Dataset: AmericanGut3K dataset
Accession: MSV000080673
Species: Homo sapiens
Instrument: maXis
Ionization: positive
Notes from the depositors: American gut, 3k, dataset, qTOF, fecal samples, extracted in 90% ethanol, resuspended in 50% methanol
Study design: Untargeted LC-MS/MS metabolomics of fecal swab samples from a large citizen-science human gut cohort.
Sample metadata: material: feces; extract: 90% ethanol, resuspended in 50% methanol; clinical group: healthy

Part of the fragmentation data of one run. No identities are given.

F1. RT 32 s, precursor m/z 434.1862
Ion m/z | 434.1901 | 169.0994 | 392.1836 | 127.0864 | 416.1792 | 289.1699 | 240.1715 | 267.1816 | 290.1574 | 415.1426 | 302.1528 | 162.0553 | 406.1981 | 347.1588
int | 10000 | 2517 | 1000 | 779 | 763 | 729 | 635 | 500 | 458 | 441 | 407 | 381 | 373 | 356

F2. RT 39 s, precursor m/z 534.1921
Ion m/z | 369.1122 | 387.1204 | 240.0547 | 166.0852 | 370.1094 | 222.0453 | 194.0459 | 196.0669 | 405.1385 | 164.0685 | 167.0929 | 242.0555 | 241.0537 | 178.0562
int | 10000 | 6855 | 5059 | 3657 | 3457 | 2800 | 2200 | 2142 | 1515 | 1428 | 1400 | 1371 | 1315 | 1285

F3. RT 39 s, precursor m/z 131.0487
Ion m/z | 103.0540 | 131.0497 | 86.0960 | 104.0583 | 105.0454
int | 10000 | 4255 | 2017 | 945 | 251

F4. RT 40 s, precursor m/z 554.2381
Ion m/z | 371.1458 | 227.1033 | 353.1326 | 372.1453 | 166.0838 | 323.1328 | 120.0790 | 355.1456 | 192.0660 | 335.1299 | 167.0904 | 324.1221 | 213.0465 | 241.0827
int | 10000 | 5864 | 3687 | 2961 | 1746 | 1726 | 1530 | 1137 | 1078 | 941 | 863 | 823 | 784 | 784

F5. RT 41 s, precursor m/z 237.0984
Ion m/z | 172.0967 | 166.0533 | 126.0899 | 148.0433 | 192.1030 | 136.0792 | 132.0458 | 174.0959 | 131.0126 | 163.0492 | 120.0463 | 218.1199 | 76.0273 | 167.0606
int | 10000 | 9121 | 3313 | 1365 | 1326 | 858 | 818 | 818 | 799 | 780 | 721 | 663 | 604 | 604

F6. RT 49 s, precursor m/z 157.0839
Ion m/z | 112.1106 | 157.0828 | 110.0674 | 95.0838 | 144.9698 | 139.0761 | 133.9517 | 112.0731
int | 10000 | 6738 | 1080 | 986 | 610 | 516 | 469 | 423

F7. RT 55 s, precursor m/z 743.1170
Ion m/z | 622.0260 | 122.0968 | 623.0338 | 539.9981 | 105.0710 | 415.9807 | 81.0372 | 123.1005 | 329.9719 | 332.9349 | 393.9744 | 248.9223 | 331.9621 | 452.0278
int | 10000 | 3730 | 1470 | 935 | 801 | 493 | 473 | 462 | 432 | 421 | 411 | 391 | 391 | 349

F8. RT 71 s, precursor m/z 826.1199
Ion m/z | 622.0297 | 188.0690 | 205.0977 | 623.0245 | 146.0559 | 206.0991 | 426.4936 | 549.3090 | 617.9818 | 656.1302 | 681.1404 | 321.1320 | 322.9055 | 457.9693
int | 10000 | 3303 | 1865 | 1743 | 1208 | 703 | 566 | 551 | 459 | 459 | 459 | 443 | 443 | 443

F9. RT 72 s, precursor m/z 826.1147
Ion m/z | 622.0287 | 205.0963 | 188.0697 | 623.0242 | 146.0611 | 351.9672 | 477.9890 | 132.0788 | 189.0782 | 413.9773 | 625.5519 | 206.0970 | 510.9687 | 540.0184
int | 10000 | 2347 | 1833 | 983 | 811 | 523 | 445 | 414 | 382 | 367 | 328 | 312 | 304 | 257

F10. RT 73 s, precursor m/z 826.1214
Ion m/z | 622.0312 | 205.0961 | 623.0318 | 188.0710 | 540.0078 | 247.9367 | 477.9854 | 621.9598 | 146.0614 | 159.0911 | 455.9799 | 333.9456 | 290.9312 | 622.9603
int | 10000 | 2073 | 1886 | 1631 | 566 | 523 | 467 | 442 | 429 | 429 | 380 | 293 | 280 | 280

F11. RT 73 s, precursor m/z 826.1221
Ion m/z | 622.0275 | 205.0971 | 188.0708 | 623.0179 | 540.0030 | 189.0771 | 206.1088 | 475.9892 | 624.0277 | 146.0559 | 118.0633 | 393.9722 | 519.9999 | 457.9846
int | 10000 | 2869 | 1508 | 844 | 638 | 517 | 432 | 401 | 380 | 279 | 242 | 237 | 206 | 190

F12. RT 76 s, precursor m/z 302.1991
Ion m/z | 102.0941 | 103.0946 | 129.1027 | 227.1101 | 198.0944 | 159.1140 | 169.0312 | 292.1328 | 146.0659 | 169.0984 | 185.1671 | 81.0752 | 275.0928 | 99.0571
int | 10000 | 4959 | 3252 | 3252 | 3007 | 2926 | 2926 | 2926 | 2602 | 2602 | 2602 | 2521 | 2438 | 2357

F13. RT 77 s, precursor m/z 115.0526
Ion m/z | 115.0528 | 108.9575
int | 10000 | 691

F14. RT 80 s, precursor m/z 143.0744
Ion m/z | 143.0724 | 115.0544 | 97.9677 | 131.9727 | 113.9632 | 136.9560 | 117.0563 | 119.9495 | 116.0582 | 135.9907
int | 10000 | 2417 | 1281 | 1013 | 703 | 703 | 620 | 517 | 413 | 413

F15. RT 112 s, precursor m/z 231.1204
Ion m/z | 231.1215 | 86.0933 | 144.0787 | 84.0797 | 94.0643 | 195.1025 | 139.9976 | 229.1512 | 91.0538 | 79.0552 | 198.0988 | 100.0721 | 201.1070 | 173.0922
int | 10000 | 5229 | 4092 | 3484 | 3257 | 3257 | 2500 | 2424 | 2122 | 2046 | 2046 | 1818 | 1742 | 1666

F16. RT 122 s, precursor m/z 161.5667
Ion m/z | 126.0436 | 148.0572 | 139.0517 | 119.0358 | 113.0407 | 104.0361 | 122.0372 | 151.0190 | 91.0244 | 125.0328 | 139.1471 | 117.0391 | 140.0506 | 155.0258
int | 10000 | 4933 | 4639 | 1503 | 1372 | 1274 | 1209 | 1209 | 1144 | 1078 | 1078 | 981 | 981 | 915

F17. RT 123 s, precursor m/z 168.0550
Ion m/z | 168.0531 | 126.0427 | 139.0544 | 145.0195 | 148.0598 | 122.0389 | 155.0480 | 125.8785 | 89.0576 | 115.0076 | 146.0454 | 148.9955 | 135.0508 | 114.0384
int | 10000 | 3447 | 3218 | 2505 | 1564 | 1196 | 989 | 804 | 782 | 759 | 759 | 690 | 667 | 621

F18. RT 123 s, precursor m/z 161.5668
Ion m/z | 139.0532 | 126.0434 | 148.0562 | 135.0479 | 119.0021 | 113.0401 | 145.0164 | 149.0618 | 91.0249 | 117.0393 | 117.9873 | 148.9231 | 137.0114 | 151.0267
int | 10000 | 7701 | 3890 | 3332 | 1985 | 1866 | 1547 | 1468 | 1191 | 1191 | 1151 | 1032 | 793 | 754

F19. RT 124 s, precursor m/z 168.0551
Ion m/z | 168.0549 | 148.0579 | 126.0429 | 139.0527 | 155.0492 | 84.9598 | 121.0892 | 135.0480 | 143.9981 | 154.0584 | 143.9663 | 146.0407 | 116.9624 | 104.0311
int | 10000 | 2610 | 1892 | 1860 | 1406 | 497 | 391 | 381 | 370 | 370 | 359 | 359 | 328 | 285

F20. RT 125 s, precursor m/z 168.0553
Ion m/z | 168.0541 | 139.0530 | 126.0411 | 155.0438 | 164.1082 | 141.0925 | 148.0578 | 79.0540 | 146.0397 | 135.0519 | 89.0607 | 133.0841 | 100.9894 | 110.0977
int | 10000 | 1400 | 1344 | 756 | 546 | 476 | 476 | 462 | 462 | 448 | 392 | 378 | 336 | 280

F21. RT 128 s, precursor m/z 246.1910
Ion m/z | 86.0963 | 87.1013 | 199.1823 | 246.1947 | 132.0994 | 172.0941 | 200.1778 | 207.0550 | 156.1046 | 185.0928 | 223.1078 | 229.0986 | 236.0736 | 175.0819
int | 10000 | 1010 | 707 | 419 | 374 | 232 | 227 | 227 | 207 | 202 | 202 | 192 | 182 | 177

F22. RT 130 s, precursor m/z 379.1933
Ion m/z | 379.1961 | 377.1724 | 377.1371 | 233.1376 | 261.1248 | 155.0438 | 318.3913 | 333.1204 | 267.0905 | 120.0909 | 346.0861 | 363.1665 | 87.0300 | 115.0384
int | 10000 | 3013 | 1506 | 1475 | 1410 | 1346 | 1315 | 1250 | 1186 | 1122 | 1122 | 1122 | 1058 | 1025

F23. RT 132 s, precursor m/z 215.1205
Ion m/z | 215.1202 | 174.0789 | 170.0608 | 211.0552 | 173.1345 | 123.0831 | 188.0593 | 125.0602 | 129.0986 | 190.0936 | 149.0941 | 130.1266 | 171.0676 | 107.0467
int | 10000 | 856 | 718 | 642 | 535 | 504 | 504 | 489 | 489 | 474 | 459 | 443 | 428 | 413

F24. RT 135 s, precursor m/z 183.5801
Ion m/z | 161.0647 | 139.0521 | 163.0281 | 148.0535 | 181.0424 | 126.0438 | 145.0196 | 141.9579 | 167.0281 | 135.0518 | 127.0143 | 123.9472 | 175.0275 | 155.0220
int | 10000 | 6710 | 3523 | 2828 | 1688 | 1329 | 1287 | 1055 | 865 | 654 | 633 | 591 | 591 | 570

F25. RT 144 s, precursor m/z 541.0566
Ion m/z | 271.0315 | 156.0115 | 272.0357 | 157.0136 | 273.0289 | 108.0443 | 158.0063 | 539.2958 | 116.0289 | 271.1166 | 155.9814 | 177.9737 | 92.0490 | 327.1035
int | 10000 | 4810 | 1172 | 464 | 426 | 265 | 221 | 166 | 157 | 119 | 117 | 115 | 110 | 110

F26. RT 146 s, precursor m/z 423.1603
Ion m/z | 423.1604 | 421.1648 | 363.1667 | 250.0807 | 277.0921 | 194.0729 | 404.1870 | 86.0627 | 166.0570 | 364.1695 | 395.3713 | 161.0542 | 316.1453 | 405.1112
int | 10000 | 7192 | 1661 | 632 | 482 | 439 | 439 | 429 | 429 | 396 | 396 | 386 | 386 | 386

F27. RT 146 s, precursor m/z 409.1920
Ion m/z | 407.1899 | 349.1844 | 409.1876 | 350.1861
int | 10000 | 1145 | 786 | 225

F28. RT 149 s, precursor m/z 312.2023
Ion m/z | 312.2057 | 87.0428 | 131.0719 | 175.0929 | 177.1096 | 209.1187 | 232.1434 | 156.9276 | 295.0817 | 133.0867 | 117.9783 | 219.1247 | 103.0422 | 155.0842
int | 10000 | 1705 | 1642 | 1600 | 1600 | 1206 | 1164 | 1019 | 1019 | 998 | 956 | 915 | 811 | 769

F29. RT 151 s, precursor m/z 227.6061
Ion m/z | 205.0918 | 161.0652 | 183.0781 | 207.0535 | 189.0447 | 163.0282 | 181.0397 | 145.0165 | 139.0516 | 89.0595 | 225.0647 | 184.0793 | 148.0589 | 179.0224
int | 10000 | 5762 | 4772 | 3424 | 2345 | 1805 | 1744 | 1224 | 1108 | 903 | 773 | 622 | 561 | 506

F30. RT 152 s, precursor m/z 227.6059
Ion m/z | 205.0918 | 183.0777 | 161.0653 | 207.0534 | 163.0270 | 189.0448 | 181.0355 | 148.0591 | 145.0187 | 174.0749 | 196.0878 | 149.0223 | 187.0272 | 139.0533
int | 10000 | 7975 | 6385 | 3099 | 2328 | 1580 | 1206 | 1029 | 946 | 811 | 749 | 530 | 509 | 447

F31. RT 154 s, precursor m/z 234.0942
Ion m/z | 234.0946 | 183.0806 | 161.0639 | 204.8463 | 205.0939 | 181.0641 | 179.0021 | 190.0695 | 132.0449 | 186.9598 | 193.1405 | 174.0607 | 133.1047 | 159.1199
int | 10000 | 1886 | 1799 | 848 | 796 | 744 | 623 | 623 | 571 | 554 | 536 | 502 | 484 | 415

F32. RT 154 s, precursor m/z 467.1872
Ion m/z | 465.1930 | 467.1851 | 251.0847 | 213.1150 | 256.0947 | 191.0183 | 349.1872 | 317.0810 | 407.1945 | 447.2297 | 269.0753 | 393.1303 | 450.1657 | 189.0469
int | 10000 | 9136 | 862 | 773 | 710 | 659 | 634 | 583 | 583 | 583 | 520 | 520 | 494 | 482

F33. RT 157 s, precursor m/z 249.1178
Ion m/z | 249.1175 | 227.1034 | 205.0926 | 207.0520 | 161.0656 | 233.0711 | 183.0796 | 163.0247 | 189.0450 | 145.0174 | 181.0387 | 174.0694 | 228.1058 | 225.0655
int | 10000 | 1917 | 771 | 632 | 459 | 369 | 303 | 299 | 286 | 273 | 197 | 188 | 150 | 132

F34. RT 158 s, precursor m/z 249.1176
Ion m/z | 249.1172 | 227.1054 | 205.0904 | 163.0287 | 161.0658 | 207.0524 | 233.0714 | 183.0783 | 189.0422 | 139.0542 | 225.0629 | 196.0864 | 145.0184 | 181.0388
int | 10000 | 1267 | 661 | 623 | 614 | 517 | 427 | 334 | 327 | 325 | 251 | 245 | 223 | 207

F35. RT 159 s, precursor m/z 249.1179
Ion m/z | 249.1181 | 227.1043 | 161.0646 | 205.0925 | 183.0779 | 163.0280 | 207.0544 | 233.0710 | 196.0871 | 189.0411 | 145.0187 | 89.0612 | 139.0529 | 181.0384
int | 10000 | 1436 | 809 | 651 | 521 | 519 | 435 | 423 | 345 | 294 | 291 | 218 | 211 | 172

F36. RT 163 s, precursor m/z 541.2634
Ion m/z | 541.2628 | 539.2690 | 539.1777 | 538.2246 | 182.0813 | 495.1301 | 133.0950 | 452.2188 | 239.1132 | 378.0856 | 130.0483 | 356.0786 | 425.2386 | 438.6574
int | 10000 | 1498 | 116 | 105 | 90 | 79 | 77 | 75 | 74 | 72 | 66 | 66 | 66 | 66

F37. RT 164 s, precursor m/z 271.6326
Ion m/z | 249.1197 | 233.0691 | 207.0548 | 251.0812 | 227.1049 | 163.0298 | 189.0444 | 183.0789 | 181.0437 | 161.0651 | 205.0920 | 196.0858 | 174.0734 | 89.0606
int | 10000 | 5510 | 4992 | 3565 | 3093 | 3070 | 2862 | 2322 | 2086 | 1672 | 1435 | 1406 | 1227 | 1014

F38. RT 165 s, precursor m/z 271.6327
Ion m/z | 249.1188 | 251.0807 | 161.0652 | 233.0685 | 183.0772 | 189.0433 | 227.1039 | 207.0569 | 205.0945 | 163.0287 | 181.0394 | 196.0908 | 139.0520 | 225.0635
int | 10000 | 6866 | 5705 | 4438 | 3536 | 3420 | 3304 | 3188 | 3085 | 2153 | 1499 | 1426 | 1309 | 1121

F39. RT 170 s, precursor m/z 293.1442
Ion m/z | 293.1441 | 271.1288 | 207.0555 | 251.0828 | 163.0277 | 249.1174 | 277.0957 | 233.0668 | 145.0169 | 227.1066 | 218.1002 | 189.0445 | 183.0773 | 196.0859
int | 10000 | 1077 | 527 | 513 | 444 | 382 | 378 | 367 | 302 | 294 | 276 | 249 | 222 | 218

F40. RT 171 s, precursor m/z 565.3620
Ion m/z | 547.3320 | 133.0859 | 89.0595 | 565.3619 | 548.3356 | 177.1119 | 221.1383 | 549.3374 | 265.1647 | 87.0441 | 131.0701 | 134.0897 | 503.3066 | 175.0963
int | 10000 | 4186 | 4122 | 4038 | 2749 | 2120 | 650 | 594 | 453 | 383 | 316 | 307 | 294 | 278

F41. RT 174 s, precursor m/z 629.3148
Ion m/z | 629.3147 | 627.3213 | 334.1363 | 315.1602 | 627.2658 | 525.2926 | 255.1028 | 213.1210 | 374.1189 | 285.0981 | 133.0859 | 626.2488 | 627.8077 | 583.2866
int | 10000 | 580 | 149 | 102 | 100 | 96 | 91 | 89 | 89 | 84 | 80 | 80 | 78 | 76

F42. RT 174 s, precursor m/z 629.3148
Ion m/z | 629.3157 | 627.3196 | 569.3222 | 570.3214 | 297.1080 | 483.1712 | 547.7412 | 451.1744 | 270.1066 | 555.2369 | 626.7111 | 504.1756 | 616.0505 | 576.9418
int | 10000 | 3547 | 351 | 106 | 96 | 89 | 87 | 85 | 79 | 77 | 77 | 75 | 72 | 66

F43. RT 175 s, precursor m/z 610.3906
Ion m/z | 608.3856 | 591.3587 | 133.0858 | 89.0598 | 592.3622 | 177.1127 | 610.3909 | 221.1379 | 593.3625 | 87.0441 | 265.1639 | 134.0896 | 131.0713 | 309.1915
int | 10000 | 4553 | 2483 | 2252 | 1311 | 970 | 735 | 367 | 332 | 255 | 185 | 160 | 156 | 130

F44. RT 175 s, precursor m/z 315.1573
Ion m/z | 315.1583 | 293.1434 | 207.0571 | 277.0952 | 233.0722 | 144.0773 | 251.0833 | 89.0595 | 163.0292 | 133.0859 | 218.0989 | 145.0170 | 205.0902 | 271.1293
int | 10000 | 770 | 637 | 629 | 575 | 540 | 540 | 509 | 454 | 439 | 436 | 421 | 334 | 329

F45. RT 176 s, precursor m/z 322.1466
Ion m/z | 322.1450 | 277.1457 | 168.0551 | 160.0491 | 208.0475 | 164.0699 | 203.0790 | 275.0949 | 320.1722 | 277.1019 | 244.0804 | 236.0298 | 249.1001 | 89.0586
int | 10000 | 1947 | 1881 | 1749 | 1683 | 1650 | 1584 | 1519 | 1519 | 1453 | 1353 | 1320 | 1320 | 1287

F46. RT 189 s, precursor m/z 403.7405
Ion m/z | 89.0599 | 133.0854 | 166.0907 | 177.1122 | 144.0773 | 188.1026 | 395.2264 | 210.1165 | 232.1307 | 384.2368 | 221.1399 | 254.1429 | 395.7297 | 384.7367
int | 10000 | 9019 | 5674 | 5103 | 4204 | 3799 | 3601 | 3152 | 2993 | 2952 | 2469 | 1497 | 1409 | 1404

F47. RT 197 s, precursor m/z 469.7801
Ion m/z | 89.0600 | 133.0858 | 177.1117 | 461.2671 | 166.0902 | 188.1047 | 232.1292 | 450.2761 | 461.7675 | 144.0779 | 254.1425 | 458.7903 | 210.1172 | 221.1403
int | 10000 | 8931 | 6367 | 3958 | 3264 | 3167 | 2864 | 2786 | 2449 | 2177 | 1852 | 1801 | 1781 | 1691

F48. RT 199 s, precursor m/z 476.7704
Ion m/z | 133.0859 | 89.0583 | 177.1117 | 103.0380 | 243.1539 | 87.0458 | 468.2786 | 188.1047 | 195.0864 | 261.1363 | 147.0662 | 199.1238 | 276.1508 | 468.7599
int | 10000 | 6694 | 4900 | 2903 | 2576 | 2323 | 2122 | 2096 | 1970 | 1793 | 1718 | 1566 | 1566 | 1439

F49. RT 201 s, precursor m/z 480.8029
Ion m/z | 133.0859 | 89.0597 | 177.1116 | 221.1393 | 155.1001 | 479.2440 | 199.1287 | 102.0678 | 243.1578 | 166.0892 | 134.0899 | 265.1668 | 80.0549 | 87.0451
int | 10000 | 8535 | 5200 | 3857 | 1782 | 1447 | 1379 | 1154 | 1154 | 1026 | 959 | 876 | 831 | 752

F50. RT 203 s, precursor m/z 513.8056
Ion m/z | 133.0872 | 89.0603 | 177.1130 | 505.2935 | 505.7952 | 188.1028 | 210.1169 | 513.8058 | 254.1430 | 232.1256 | 276.1557 | 166.0893 | 144.0796 | 298.1692
int | 10000 | 8691 | 4546 | 3987 | 3030 | 2837 | 2751 | 2522 | 2073 | 1807 | 1733 | 1443 | 1345 | 1285

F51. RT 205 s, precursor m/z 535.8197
Ion m/z | 133.0856 | 89.0596 | 177.1124 | 527.3060 | 535.8154 | 524.8276 | 221.1368 | 527.8100 | 210.1177 | 525.3343 | 298.1698 | 144.0773 | 166.0923 | 232.1306
int | 10000 | 9263 | 6270 | 4622 | 3916 | 3455 | 2683 | 2615 | 2527 | 2325 | 2169 | 2043 | 1954 | 1902

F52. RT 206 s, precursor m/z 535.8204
Ion m/z | 89.0595 | 133.0858 | 177.1127 | 527.3092 | 535.8152 | 527.8122 | 188.1040 | 166.0887 | 254.1437 | 524.8273 | 221.1366 | 265.1657 | 210.1187 | 124.0824
int | 10000 | 9062 | 4832 | 4343 | 3191 | 2639 | 2322 | 2158 | 2037 | 1729 | 1616 | 1418 | 1384 | 980

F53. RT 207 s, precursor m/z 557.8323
Ion m/z | 133.0869 | 89.0597 | 557.8359 | 177.1112 | 549.3190 | 549.8209 | 546.8370 | 547.3453 | 144.0787 | 166.0909 | 188.1036 | 221.1386 | 555.3536 | 210.1163
int | 10000 | 9121 | 7559 | 6138 | 5312 | 3967 | 3560 | 2891 | 2788 | 2766 | 2401 | 2067 | 1942 | 1848

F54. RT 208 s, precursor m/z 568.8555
Ion m/z | 133.0859 | 89.0592 | 177.1124 | 567.3010 | 221.1375 | 199.1273 | 243.1520 | 166.0919 | 265.1706 | 254.1444 | 568.8569 | 232.1298 | 117.0898 | 309.1887
int | 10000 | 9775 | 4688 | 3311 | 2944 | 2045 | 1940 | 1792 | 1104 | 1012 | 1012 | 984 | 914 | 878

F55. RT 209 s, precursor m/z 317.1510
Ion m/z | 229.1337 | 257.1269 | 317.1525 | 289.1543 | 230.1332 | 271.1435 | 199.0851 | 201.1388 | 299.1422 | 227.0843 | 245.1529 | 144.0823 | 246.1478 | 290.1542
int | 10000 | 7158 | 5083 | 3350 | 2426 | 2170 | 2147 | 1755 | 1525 | 1339 | 1316 | 1155 | 1132 | 1132

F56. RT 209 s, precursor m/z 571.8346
Ion m/z | 89.0602 | 133.0856 | 177.1124 | 221.1398 | 166.0910 | 232.1316 | 210.1165 | 243.1532 | 265.1677 | 87.0450 | 199.1270 | 254.1433 | 571.8320 | 134.0907
int | 10000 | 9224 | 5332 | 2971 | 1790 | 1611 | 1508 | 1440 | 1422 | 1366 | 986 | 980 | 956 | 889

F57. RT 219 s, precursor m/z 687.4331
Ion m/z | 687.4313 | 89.0595 | 133.0869 | 177.1110 | 283.1751 | 679.4123 | 249.1168 | 681.3847 | 682.3904 | 406.2673 | 293.1891 | 678.9126 | 239.1463 | 121.0623
int | 10000 | 7437 | 6890 | 6094 | 2512 | 2413 | 2040 | 1891 | 1666 | 1294 | 1268 | 1268 | 1244 | 1219

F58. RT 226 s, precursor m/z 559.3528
Ion m/z | 215.1282 | 216.1321 | 541.3213 | 523.3105 | 303.1822 | 559.3510 | 259.1543 | 557.3071 | 89.0606 | 557.6412 | 542.3320 | 347.2014 | 215.0899 | 285.1728
int | 10000 | 1755 | 1699 | 1577 | 1312 | 1100 | 992 | 881 | 738 | 484 | 421 | 317 | 293 | 293

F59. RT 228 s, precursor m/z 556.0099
Ion m/z | 215.1278 | 133.0846 | 89.0594 | 177.1129 | 221.1417 | 155.1008 | 199.1259 | 144.0798 | 80.0538 | 87.0464 | 523.3295 | 124.0808 | 265.1658 | 102.0696
int | 10000 | 9370 | 7832 | 7617 | 3792 | 2781 | 2292 | 2239 | 1931 | 1606 | 1570 | 1534 | 1462 | 1444

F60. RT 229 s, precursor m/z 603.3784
Ion m/z | 215.1284 | 585.3510 | 259.1558 | 567.3357 | 216.1319 | 303.1765 | 603.3798 | 133.0866 | 260.1579 | 347.2040 | 89.0591 | 358.1819 | 586.3596 | 177.1105
int | 10000 | 1674 | 1547 | 1355 | 1199 | 1021 | 992 | 983 | 668 | 595 | 439 | 439 | 414 | 410

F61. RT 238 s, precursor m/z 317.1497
Ion m/z | 229.1328 | 257.1265 | 289.1569 | 317.1472 | 299.1405 | 271.1454 | 290.1596 | 201.1053 | 258.1395 | 272.1263 | 185.1121 | 255.1441 | 201.1372 | 124.0754
int | 10000 | 7017 | 7017 | 6831 | 5918 | 4031 | 1898 | 1113 | 1060 | 1060 | 890 | 851 | 694 | 681

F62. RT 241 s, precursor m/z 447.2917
Ion m/z | 447.2968 | 428.3148 | 430.3347 | 311.1452 | 445.2845 | 299.1137 | 429.3169 | 237.0736 | 429.1179 | 125.0948 | 281.1353 | 431.3239 | 169.0808 | 427.2422
int | 10000 | 2152 | 1642 | 1416 | 974 | 906 | 781 | 770 | 748 | 600 | 578 | 566 | 544 | 532

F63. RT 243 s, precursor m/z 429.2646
Ion m/z | 427.2494 | 429.2609 | 427.1787 | 414.3433 | 147.1141 | 115.0545 | 204.1507 | 235.1102 | 387.6830 | 399.0133 | 129.0540 | 132.0925 | 370.1909 | 409.4084
int | 10000 | 5161 | 1401 | 1026 | 1011 | 592 | 549 | 549 | 535 | 520 | 491 | 491 | 491 | 462

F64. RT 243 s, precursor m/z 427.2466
Ion m/z | 427.2462 | 425.2888 | 424.2914 | 403.9822 | 312.1522 | 197.1298 | 346.6539 | 280.1045 | 292.2305 | 398.2279 | 353.2188 | 122.0612 | 128.0759 | 291.1877
int | 10000 | 947 | 354 | 274 | 259 | 224 | 224 | 199 | 184 | 179 | 174 | 164 | 164 | 164

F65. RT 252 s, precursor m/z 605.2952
Ion m/z | 480.2141 | 587.2872 | 301.1537 | 299.1377 | 481.2153 | 605.3037 | 300.1423 | 166.0844 | 180.0984 | 452.2245 | 305.1495 | 462.2036 | 584.2808 | 330.1580
int | 10000 | 5806 | 5063 | 3652 | 3569 | 2434 | 1974 | 1760 | 1727 | 1661 | 1578 | 1316 | 1283 | 1250

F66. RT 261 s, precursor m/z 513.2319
Ion m/z | 513.2357 | 510.3561 | 511.3615 | 123.1168 | 453.2194 | 135.1227 | 333.1602 | 511.3148 | 477.3336 | 191.1437 | 480.2927 | 460.3194 | 484.2252 | 109.1056
int | 10000 | 2310 | 2285 | 2162 | 1818 | 1548 | 1351 | 1278 | 1179 | 1032 | 1007 | 983 | 983 | 958

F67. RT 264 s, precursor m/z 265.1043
Ion m/z | 265.1042 | 254.1552 | 83.0827 | 155.9759 | 190.8013 | 201.0761 | 262.1610 | 133.0986 | 173.1371 | 183.1094 | 203.0818 | 222.0847 | 253.1500 | 225.1288
int | 10000 | 1210 | 1027 | 1027 | 974 | 974 | 895 | 869 | 842 | 789 | 789 | 789 | 789 | 737

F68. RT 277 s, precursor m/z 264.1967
Ion m/z | 121.0653 | 264.1957 | 138.0926 | 122.0658 | 233.1224 | 103.0535 | 242.1344 | 83.0799 | 143.0945 | 244.0255 | 121.0331 | 91.0525 | 117.9621 | 133.1007
int | 10000 | 6099 | 3855 | 1691 | 527 | 482 | 464 | 382 | 318 | 309 | 291 | 282 | 282 | 273

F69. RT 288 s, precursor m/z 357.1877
Ion m/z | 357.1913 | 355.2898 | 190.1794 | 187.0424 | 139.0470 | 174.1325 | 319.2359 | 340.3262 | 181.1270 | 253.1100 | 278.9613 | 187.1437 | 245.1046 | 309.2548
int | 10000 | 1012 | 860 | 674 | 641 | 624 | 624 | 590 | 573 | 540 | 540 | 506 | 506 | 472

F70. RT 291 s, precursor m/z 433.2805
Ion m/z | 431.2626 | 137.0464 | 433.2796 | 415.2738 | 416.2739 | 139.0493 | 136.0653 | 139.1134 | 402.2580 | 401.2523 | 138.0517 | 279.2321 | 413.3057 | 431.1583
int | 10000 | 3086 | 2708 | 1552 | 463 | 400 | 199 | 176 | 155 | 142 | 131 | 130 | 125 | 118

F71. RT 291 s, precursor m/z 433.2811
Ion m/z | 431.2612 | 137.0462 | 433.2761 | 415.2692 | 133.0662 | 413.3010 | 139.0499 | 279.2332 | 430.1338 | 397.2726 | 297.1343 | 416.2761 | 138.0498 | 414.3219
int | 10000 | 2817 | 2581 | 1866 | 889 | 587 | 345 | 310 | 303 | 296 | 274 | 254 | 209 | 209

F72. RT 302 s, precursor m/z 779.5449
Ion m/z | 391.2839 | 373.2740 | 355.2630 | 309.2572 | 392.2906 | 374.2784 | 356.2661 | 337.2543 | 310.2613 | 371.2584 | 389.2677 | 325.2513 | 215.1787 | 199.1475
int | 10000 | 5698 | 4929 | 4080 | 2067 | 1442 | 1405 | 1338 | 1172 | 832 | 612 | 465 | 452 | 436

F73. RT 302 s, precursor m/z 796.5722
Ion m/z | 411.2502 | 391.2842 | 371.2578 | 406.2964 | 373.2737 | 389.2687 | 408.3109 | 355.2639 | 413.2648 | 325.2537 | 309.2586 | 392.2865 | 372.2615 | 407.2979
int | 10000 | 8716 | 7642 | 5811 | 5361 | 5132 | 4036 | 3760 | 3696 | 3191 | 2854 | 2227 | 1974 | 1957

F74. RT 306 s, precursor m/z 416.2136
Ion m/z | 119.0858 | 135.0793 | 120.0887 | 416.2181 | 161.1364 | 107.0863 | 281.1400 | 147.0648 | 414.2959 | 294.1111 | 414.2738 | 91.0412 | 133.0643 | 145.0999
int | 10000 | 1447 | 1355 | 318 | 273 | 258 | 258 | 211 | 187 | 148 | 141 | 139 | 136 | 136

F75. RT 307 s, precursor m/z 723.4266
Ion m/z | 411.2502 | 412.2514 | 413.2686 | 355.2638 | 373.2745 | 356.2672 | 445.2253 | 721.4300 | 414.2681 | 409.3165 | 147.1155 | 407.3034 | 337.2352 | 371.2581
int | 10000 | 3682 | 2827 | 1029 | 990 | 593 | 580 | 502 | 469 | 443 | 371 | 371 | 365 | 358

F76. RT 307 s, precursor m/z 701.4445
Ion m/z | 389.2694 | 371.2594 | 353.2434 | 335.2398 | 390.2733 | 373.2678 | 406.2890 | 325.2569 | 199.1485 | 407.2878 | 209.1292 | 221.1552 | 131.0826 | 229.1598
int | 10000 | 3694 | 3528 | 2932 | 1802 | 1053 | 1023 | 947 | 901 | 855 | 840 | 840 | 825 | 809

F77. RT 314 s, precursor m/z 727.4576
Ion m/z | 415.2808 | 433.2926 | 416.2866 | 434.2971 | 357.2834 | 358.2873 | 725.3336 | 417.2951 | 333.2322 | 605.2960 | 347.9601 | 221.1521 | 665.2798 | 526.1931
int | 10000 | 4250 | 2025 | 1628 | 1572 | 1304 | 1190 | 1176 | 935 | 864 | 779 | 666 | 623 | 581

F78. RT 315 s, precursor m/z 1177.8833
Ion m/z | 357.2775 | 785.5956 | 358.2865 | 786.5967 | 375.2861 | 357.1493 | 189.1637 | 247.1676 | 787.5920 | 376.2924 | 552.2626 | 442.2329 | 157.1050 | 375.2578
int | 10000 | 4646 | 2927 | 1482 | 1158 | 797 | 772 | 760 | 735 | 598 | 536 | 511 | 448 | 448

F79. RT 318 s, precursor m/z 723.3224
Ion m/z | 357.2786 | 415.2828 | 358.2812 | 410.3289 | 375.2923 | 247.1677 | 411.3311 | 221.1534 | 723.3201 | 161.1339 | 149.1315 | 376.2888 | 175.1447 | 89.0596
int | 10000 | 3232 | 2803 | 2330 | 1003 | 767 | 684 | 651 | 608 | 540 | 471 | 416 | 412 | 396

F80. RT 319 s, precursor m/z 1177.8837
Ion m/z | 357.2794 | 785.5931 | 358.2824 | 786.5970 | 375.2895 | 339.2678 | 787.5985 | 376.2929 | 359.2860 | 195.1380 | 783.5800 | 247.1713 | 767.5843 | 215.1791
int | 10000 | 3811 | 2622 | 1954 | 1360 | 618 | 531 | 371 | 364 | 231 | 221 | 184 | 179 | 171

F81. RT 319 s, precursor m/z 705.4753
Ion m/z | 357.2793 | 358.2817 | 355.2627 | 373.2743 | 375.2935 | 356.2739 | 195.1375 | 339.2677 | 135.1191 | 247.1706 | 221.1514 | 359.2888 | 163.1485 | 243.2096
int | 10000 | 2349 | 1715 | 976 | 550 | 530 | 470 | 422 | 419 | 408 | 406 | 374 | 355 | 353

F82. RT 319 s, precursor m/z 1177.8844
Ion m/z | 357.2791 | 785.5920 | 358.2823 | 786.5958 | 375.2892 | 783.5774 | 784.5807 | 355.2650 | 373.2744 | 339.2697 | 787.6018 | 359.2853 | 376.2940 | 337.2528
int | 10000 | 3464 | 2686 | 1737 | 1360 | 1257 | 815 | 716 | 690 | 621 | 558 | 444 | 305 | 254

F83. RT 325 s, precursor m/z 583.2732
Ion m/z | 581.2914 | 583.2678 | 523.2505 | 521.2721 | 463.2351 | 461.2523 | 401.2319 | 201.1683 | 261.1843 | 524.2613 | 522.2672 | 133.0854 | 174.0551 | 177.1134
int | 10000 | 9844 | 2474 | 2074 | 1382 | 1349 | 1204 | 970 | 970 | 892 | 814 | 736 | 602 | 591

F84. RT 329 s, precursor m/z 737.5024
Ion m/z | 737.5001 | 659.3521 | 613.8206 | 679.2859 | 145.0999 | 423.1741 | 135.0780 | 175.1308 | 297.1910 | 619.2784 | 319.1733 | 734.5522 | 735.3709 | 734.3536
int | 10000 | 454 | 341 | 335 | 295 | 284 | 256 | 256 | 256 | 256 | 244 | 244 | 244 | 238

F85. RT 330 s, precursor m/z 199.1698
Ion m/z | 199.1711 | 81.0683 | 82.0736 | 85.0278 | 158.9634 | 137.1347 | 156.9904
int | 10000 | 592 | 572 | 533 | 434 | 395 | 355

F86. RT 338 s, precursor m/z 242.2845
Ion m/z | 242.2823 | 85.1015 | 131.0852 | 163.1440
int | 10000 | 888 | 789 | 526

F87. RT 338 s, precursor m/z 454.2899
Ion m/z | 313.2736 | 314.2792 | 95.0869 | 339.1436 | 452.2253 | 169.0979 | 451.2351 | 142.0900 | 275.1935 | 417.1717 | 277.0012 | 250.1847 | 311.2638 | 199.1568
int | 10000 | 2947 | 1252 | 1031 | 865 | 847 | 829 | 718 | 700 | 700 | 626 | 571 | 571 | 552

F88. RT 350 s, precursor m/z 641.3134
Ion m/z | 641.3126 | 133.0850 | 581.3013 | 561.3988 | 89.0594 | 639.3738 | 177.1179 | 171.1370 | 291.2316 | 215.1260 | 638.3657 | 411.2234 | 203.1459 | 119.0788
int | 10000 | 2756 | 2700 | 1769 | 1434 | 1434 | 1304 | 1099 | 1080 | 1061 | 987 | 931 | 764 | 745

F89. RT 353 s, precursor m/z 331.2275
Ion m/z | 313.2190 | 331.2298 | 201.0921 | 314.2155 | 133.1032 | 243.1378 | 193.1156 | 315.2291 | 109.1027 | 151.1097 | 117.0731 | 163.0739 | 98.9861 | 231.1402
int | 10000 | 6191 | 2194 | 1963 | 1825 | 1432 | 1271 | 1201 | 1178 | 1132 | 1108 | 1039 | 854 | 854

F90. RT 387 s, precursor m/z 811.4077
Ion m/z | 811.4059 | 809.4305 | 751.3897 | 691.3669 | 631.3472 | 571.3320 | 749.4122 | 511.2973 | 752.3859 | 451.2826 | 807.4545 | 809.5298 | 159.1209 | 572.3256
int | 10000 | 2786 | 1697 | 1155 | 759 | 747 | 622 | 618 | 481 | 440 | 400 | 380 | 356 | 356

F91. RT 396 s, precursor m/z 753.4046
Ion m/z | 753.4045 | 751.4164 | 693.3882 | 749.4765 | 633.3649 | 750.4747 | 513.3226 | 751.5217 | 694.3996 | 750.4048 | 177.1133 | 573.3307 | 307.2629 | 574.3511
int | 10000 | 2539 | 1991 | 1041 | 914 | 873 | 797 | 676 | 625 | 498 | 467 | 452 | 432 | 421
